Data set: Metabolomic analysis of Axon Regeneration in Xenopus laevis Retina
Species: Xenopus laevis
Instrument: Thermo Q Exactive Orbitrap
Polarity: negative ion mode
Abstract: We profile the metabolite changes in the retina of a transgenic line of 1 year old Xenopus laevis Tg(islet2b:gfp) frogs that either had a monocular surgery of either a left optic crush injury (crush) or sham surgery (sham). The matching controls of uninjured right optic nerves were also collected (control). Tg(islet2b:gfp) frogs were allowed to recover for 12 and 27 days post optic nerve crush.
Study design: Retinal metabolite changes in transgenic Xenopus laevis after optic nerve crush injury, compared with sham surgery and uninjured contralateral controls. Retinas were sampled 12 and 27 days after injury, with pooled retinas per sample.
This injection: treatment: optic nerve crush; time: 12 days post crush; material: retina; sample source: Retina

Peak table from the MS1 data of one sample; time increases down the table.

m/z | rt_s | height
313.7363 | 77 | 1.4e4
161.8748 | 77 | 1.3e4
128.9585 | 77 | 1.2e4
210.8836 | 77 | 1.1e4
238.8579 | 77 | 1.1e4
255.7706 | 77 | 9.8e3
253.7725 | 77 | 9.4e3
307.9608 | 77 | 8.7e3
235.9259 | 77 | 8.5e3
182.8960 | 77 | 7.7e3
110.9745 | 77 | 7.5e3
126.8799 | 77 | 7.3e3
179.9020 | 77 | 6.8e3
197.9626 | 77 | 6.4e3
336.8590 | 77 | 6.0e3
273.8273 | 77 | 5.3e3
180.8755 | 77 | 5.1e3
257.7682 | 77 | 5.1e3
288.0880 | 77 | 4.8e3
317.7318 | 77 | 4.5e3
227.9815 | 77 | 3.9e3
269.7461 | 77 | 3.9e3
115.0025 | 77 | 3.8e3
165.9020 | 77 | 3.6e3
236.0046 | 77 | 2.8e3
161.8643 | 77 | 2.8e3
112.9718 | 77 | 2.8e3
112.9761 | 77 | 2.7e3
212.8841 | 78 | 2.0e4
199.7977 | 78 | 3.2e3
186.8969 | 81 | 1.3e4
173.0907 | 82 | 3.8e4
138.8591 | 82 | 2.3e4
213.9158 | 82 | 2.6e3
139.0009 | 84 | 5.4e4
137.0081 | 84 | 4.9e4
212.8842 | 84 | 4.9e4
186.8970 | 84 | 3.8e4
216.8835 | 84 | 9.9e3
215.8767 | 84 | 7.6e3
195.9054 | 84 | 6.2e3
213.9162 | 84 | 6.1e3
187.8730 | 84 | 3.4e3
145.8611 | 84 | 3.3e3
224.8032 | 85 | 5.7e4
82.9706 | 85 | 2.1e4
175.9805 | 85 | 6.5e3
214.8739 | 85 | 5.6e3
309.1015 | 85 | 4.3e3
156.0557 | 85 | 3.0e3
288.0880 | 86 | 4.8e3
195.8159 | 88 | 1.3e4
197.8366 | 88 | 3.5e3
226.8237 | 89 | 5.7e4
129.9747 | 89 | 4.0e4
159.8685 | 89 | 3.7e4
178.8797 | 89 | 3.2e4
249.8488 | 89 | 2.9e4
128.9585 | 89 | 2.4e4
180.8989 | 89 | 2.3e4
220.8342 | 89 | 1.2e4
202.8020 | 89 | 7.4e3
161.8839 | 89 | 3.7e3
188.8574 | 89 | 3.0e3
184.9017 | 89 | 2.7e3
180.9724 | 90 | 5.0e4
239.9035 | 90 | 2.1e4
240.9019 | 90 | 2.0e4
251.8459 | 90 | 1.7e4
91.0006 | 90 | 1.7e4
142.8957 | 90 | 1.5e4
124.9829 | 90 | 4.8e3
176.8362 | 90 | 4.5e3
339.2001 | 90 | 4.4e3
247.8923 | 90 | 4.0e3
154.9227 | 90 | 3.2e3
171.8309 | 90 | 2.8e3
139.0009 | 91 | 4.5e4
93.0067 | 91 | 3.5e4
245.8947 | 91 | 3.4e4
91.0038 | 91 | 1.6e4
91.0010 | 91 | 1.5e4
102.9556 | 91 | 1.3e4
203.8439 | 91 | 7.0e3
104.9527 | 91 | 5.2e3
218.8809 | 91 | 4.5e3
82.9706 | 92 | 4.8e4
244.8067 | 92 | 2.8e4
91.0041 | 92 | 1.7e4
233.8272 | 92 | 3.0e3
87.7150 | 94 | 3.0e3
146.9650 | 95 | 5.6e4
180.9724 | 95 | 5.1e4
207.9181 | 95 | 3.6e4
215.8800 | 95 | 3.2e4
189.9309 | 95 | 2.0e4
168.8862 | 95 | 1.7e4
273.8273 | 95 | 1.3e4
216.8837 | 95 | 1.1e4
217.8771 | 95 | 7.6e3
159.8685 | 96 | 5.6e4
178.8797 | 96 | 5.4e4
224.8031 | 96 | 5.2e4
186.1030 | 96 | 3.5e4
300.0967 | 96 | 3.4e4
119.9459 | 96 | 3.2e4
314.1125 | 96 | 2.9e4
142.8956 | 96 | 2.2e4
194.9880 | 96 | 2.2e4
213.8827 | 96 | 2.1e4
259.8163 | 96 | 2.0e4
182.8960 | 96 | 1.9e4
143.8641 | 96 | 1.8e4
173.0843 | 96 | 1.8e4
135.0037 | 96 | 1.5e4
111.0188 | 96 | 1.4e4
186.8635 | 96 | 1.4e4
263.1151 | 96 | 1.4e4
210.8836 | 96 | 1.4e4
199.8863 | 96 | 1.2e4
206.9213 | 96 | 1.1e4
122.8930 | 96 | 1.1e4
238.8580 | 96 | 1.0e4
172.0910 | 96 | 1.0e4
236.0806 | 96 | 9.4e3
210.8669 | 96 | 9.2e3
177.8440 | 96 | 8.9e3
145.9407 | 96 | 7.8e3
213.9162 | 96 | 7.7e3
169.8732 | 96 | 7.3e3
156.0556 | 96 | 7.1e3
178.8332 | 96 | 7.0e3
214.8743 | 96 | 6.8e3
232.8585 | 96 | 6.1e3
332.1230 | 96 | 6.1e3
292.8964 | 96 | 5.5e3
216.8215 | 96 | 5.5e3
156.8766 | 96 | 5.3e3
209.9486 | 96 | 5.3e3
126.9039 | 96 | 5.3e3
452.9232 | 96 | 5.2e3
408.1793 | 96 | 5.1e3
243.9028 | 96 | 5.1e3
326.8301 | 96 | 4.9e3
115.0025 | 96 | 4.9e3
196.8924 | 96 | 4.8e3
156.8727 | 96 | 4.8e3
436.0716 | 96 | 4.8e3
165.0184 | 96 | 4.6e3
296.9815 | 96 | 4.4e3
595.3258 | 96 | 4.3e3
223.8300 | 96 | 4.3e3
87.7115 | 96 | 4.3e3
170.8834 | 96 | 4.2e3
253.8267 | 96 | 4.1e3
128.9317 | 96 | 3.9e3
217.8653 | 96 | 3.9e3
247.8919 | 96 | 3.4e3
209.9186 | 96 | 3.2e3
286.7410 | 96 | 3.1e3
277.8213 | 96 | 3.1e3
250.8002 | 96 | 3.0e3
71.5203 | 96 | 2.9e3
281.1257 | 96 | 2.8e3
107.9926 | 98 | 5.8e4
128.9585 | 98 | 5.6e4
189.9310 | 98 | 4.8e4
159.8778 | 98 | 4.7e4
209.8333 | 98 | 4.6e4
197.8892 | 98 | 4.3e4
146.9377 | 98 | 4.2e4
141.8671 | 98 | 3.7e4
158.8458 | 98 | 3.6e4
316.9480 | 98 | 3.4e4
161.8748 | 98 | 3.3e4
172.8671 | 98 | 3.1e4
197.9627 | 98 | 2.3e4
258.9160 | 98 | 2.0e4
179.9021 | 98 | 1.7e4
231.9314 | 98 | 1.7e4
249.0993 | 98 | 1.5e4
136.9088 | 98 | 1.5e4
132.8695 | 98 | 1.5e4
384.9356 | 98 | 1.4e4
264.9346 | 98 | 1.4e4
188.8941 | 98 | 1.4e4
195.8154 | 98 | 1.4e4
159.8859 | 98 | 1.4e4
238.9315 | 98 | 1.3e4
188.9325 | 98 | 1.3e4
161.8490 | 98 | 1.3e4
170.9434 | 98 | 1.3e4
126.8799 | 98 | 1.3e4
265.8773 | 98 | 1.2e4
196.9465 | 98 | 1.2e4
121.9429 | 98 | 1.2e4
157.8622 | 98 | 1.0e4
248.8869 | 98 | 1.0e4
160.0221 | 98 | 9.5e3
339.2000 | 98 | 8.9e3
